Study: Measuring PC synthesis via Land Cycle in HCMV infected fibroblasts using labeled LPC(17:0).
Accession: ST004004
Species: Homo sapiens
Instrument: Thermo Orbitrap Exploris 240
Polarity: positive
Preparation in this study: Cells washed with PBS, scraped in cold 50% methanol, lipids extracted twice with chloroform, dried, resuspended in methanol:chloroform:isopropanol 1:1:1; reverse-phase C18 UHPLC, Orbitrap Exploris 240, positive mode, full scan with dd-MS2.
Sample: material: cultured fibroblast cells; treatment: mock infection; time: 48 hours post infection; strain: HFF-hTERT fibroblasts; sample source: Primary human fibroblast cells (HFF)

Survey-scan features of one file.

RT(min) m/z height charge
4.70 533.3066 8.6e4 -
4.70 232.0756 7.3e4 -
4.70 554.3238 6.6e4 -
4.70 645.2982 5.7e4 -
4.70 624.3196 5.7e4 -
4.72 414.3577 3.0e5 -
4.72 303.2317 1.9e5 1
4.72 352.3209 7.5e4 -
4.72 457.2771 6.5e4 -
4.73 508.3033 3.1e5 -
4.73 574.3500 2.5e5 1
4.73 554.2851 1.4e5 -
4.73 430.3890 7.1e4 -
4.73 299.0616 6.4e4 -
4.73 379.2380 5.3e4 -
4.73 410.3475 4.9e4 -
4.74 250.0862 1.1e5 1
4.74 574.2876 6.5e4 -
4.74 463.4186 5.4e4 -
4.74 312.3624 5.2e4 -
4.76 634.4074 3.4e5 1
4.76 636.4232 2.8e5 1
4.76 530.3239 2.3e5 -
4.76 532.3032 2.2e5 -
4.76 367.2843 1.7e5 -
4.76 552.3059 1.3e5 1
4.76 389.3051 1.1e5 1
4.76 315.3450 1.1e5 -
4.76 710.4594 8.9e4 1
4.76 325.1586 7.6e4 -
4.76 377.3050 5.5e4 -
4.77 209.1171 2.1e5 1
4.77 552.2673 1.4e5 -
4.77 667.4700 1.3e5 1
4.77 355.0699 9.2e4 -
4.77 415.3611 9.0e4 -
4.77 630.4783 8.8e4 -
4.77 540.3061 8.7e4 -
4.77 642.3421 7.3e4 -
4.77 646.4074 5.7e4 -
4.77 572.3707 5.0e4 -
4.79 530.2853 2.1e5 1
4.79 285.2211 1.8e5 1
4.79 462.4152 1.7e5 -
4.79 509.3065 1.0e5 -
4.79 372.2896 5.7e4 -
4.80 355.2817 1.7e5 -
4.80 518.3224 1.1e5 1
4.80 263.2368 7.2e4 -
4.80 363.1566 5.9e4 -
4.81 506.3240 9.4e4 -
4.83 663.4422 2.5e5 -
4.83 548.3710 1.2e5 1
4.84 666.4337 8.2e4 -
4.84 312.2896 5.8e4 -
4.85 468.3083 2.3e5 -
4.85 613.4231 1.7e5 1
4.85 494.3241 8.3e4 -
4.85 599.4075 7.4e4 -
4.85 278.2113 6.8e4 -
4.85 516.3059 6.7e4 -
4.85 365.3049 5.7e4 -
4.85 356.2852 4.9e4 -
4.87 662.4387 6.2e5 -
4.87 497.3745 1.8e5 -
4.87 558.3185 9.1e4 -
4.87 512.2723 9.0e4 -
4.87 399.3658 6.1e4 -
4.87 638.4022 6.0e4 -
4.87 327.2893 5.9e4 -
4.87 735.3133 5.9e4 -
4.87 269.2474 5.4e4 -
4.88 698.4596 2.5e5 1
4.88 490.2903 1.8e5 1
4.88 280.2633 1.5e5 -
4.88 344.3158 1.4e5 1
4.88 541.3830 9.6e4 -
4.88 473.3398 6.3e4 -
4.88 622.3460 5.5e4 -
4.88 553.3424 5.1e4 -
4.89 605.3557 1.8e5 -
4.89 599.3389 1.2e5 1
4.89 661.4912 1.1e5 -
4.89 518.2590 8.6e4 -
4.89 621.3209 7.7e4 -
4.89 704.4467 6.2e4 -
4.89 702.3993 6.0e4 -
4.89 469.3117 5.9e4 -
4.89 762.4564 5.5e4 -
4.89 673.3427 5.4e4 -
4.89 490.3163 5.1e4 -
4.91 627.4387 2.0e5 1
4.91 716.5510 5.8e4 -
4.91 672.4215 5.8e4 -
4.92 536.3622 9.0e4 -
4.92 438.2979 8.1e4 -
4.92 639.4388 7.6e4 -
4.92 595.3271 6.7e4 -
4.92 401.3413 5.1e4 -
4.92 409.1622 5.0e4 -
4.94 497.3754 2.3e5 1
4.94 538.3503 1.4e5 -
4.94 482.3605 1.3e5 1
4.94 283.2630 1.2e5 -
4.94 672.5250 1.0e5 -
4.94 219.2107 8.3e4 -
4.94 300.2896 8.2e4 -
4.94 574.3161 6.8e4 -
4.94 576.3657 6.6e4 -
4.94 678.4334 6.0e4 -
4.94 658.5096 5.8e4 -
4.94 454.3737 5.7e4 -
4.94 864.5241 5.1e4 -
4.95 271.2056 1.7e5 1
4.95 237.2212 1.5e5 -
4.95 660.4231 1.3e5 1
4.95 258.2700 9.1e4 -
4.95 641.4545 7.9e4 -
4.95 556.3968 7.2e4 -
4.95 606.4127 5.6e4 -
4.96 724.4753 2.3e5 1
4.96 287.2368 1.5e5 -
4.96 654.4337 1.2e5 -
4.96 606.3594 5.8e4 -
4.96 906.2577 5.0e4 1
4.98 259.2419 4.3e5 1
4.98 381.2973 1.3e5 1
4.98 427.3029 1.3e5 1
4.98 500.3944 1.2e5 -
4.98 628.4990 9.8e4 1
4.98 288.9219 9.5e4 -
4.98 614.4834 8.5e4 -
4.98 387.3104 6.1e4 -
4.99 305.2474 5.7e5 1
4.99 700.4575 1.7e5 1
4.99 584.4729 1.1e5 -
4.99 475.2969 1.1e5 -
4.99 406.3680 6.6e4 -
4.99 519.2614 5.7e4 -
4.99 730.4627 5.5e4 -
4.99 432.3681 5.2e4 -
4.99 427.3894 5.1e4 -
5.00 679.4174 1.7e5 1
5.00 758.5555 1.2e5 -
5.00 698.4363 6.6e4 -
5.00 411.3079 5.2e4 -
5.02 278.2453 5.3e5 1
5.02 681.4855 1.7e5 1
5.02 511.5196 1.6e5 1
5.02 324.3260 7.5e4 -
5.02 480.3448 7.3e4 -
5.02 464.3134 5.6e4 -
5.02 442.4062 5.2e4 -
5.03 532.3394 4.7e5 1
5.03 554.3215 2.6e5 1
5.03 400.3593 1.6e5 1
5.03 536.3709 1.4e5 -
5.03 576.3033 1.3e5 1
5.03 674.4386 1.1e5 1
5.03 574.3864 1.1e5 -
5.03 653.4546 1.0e5 1
5.03 496.4208 7.6e4 -
5.03 428.3733 7.4e4 -
5.03 497.2788 5.7e4 -
5.03 492.3236 4.9e4 -
5.05 738.4251 2.4e5 1
5.05 391.3207 1.8e5 1
5.05 694.4648 1.3e5 1
5.05 540.4469 1.3e5 -
5.05 326.3417 1.2e5 -
5.05 655.4700 1.1e5 1
5.05 526.4311 1.0e5 -
5.05 257.2608 9.0e4 -
5.05 659.2868 7.8e4 -
5.06 654.3315 4.0e5 1
5.06 508.3761 1.3e5 1
5.06 668.4495 1.1e5 1
5.06 688.4541 6.6e4 -
5.06 680.4120 5.8e4 -
5.06 579.4262 5.2e4 -
5.07 551.3707 9.1e4 -
5.07 359.2168 6.9e4 -
5.09 531.4447 6.5e5 1
5.09 326.3052 1.4e5 1
5.09 372.3107 9.5e4 -
5.09 394.2927 7.4e4 -
5.09 460.3995 5.4e4 -
5.10 717.5067 1.5e5 1
5.10 712.4753 1.4e5 1
5.10 336.3260 1.1e5 -
5.10 572.4882 9.0e4 1
5.10 354.3365 7.6e4 -
5.10 376.3186 5.8e4 -
5.10 424.3057 5.5e4 -
5.11 622.4075 3.2e5 1
5.11 482.3240 3.0e5 1
5.11 504.3059 2.1e5 1
5.11 508.3397 1.4e5 1
5.11 452.3134 5.8e4 -
5.11 513.4147 5.7e4 -
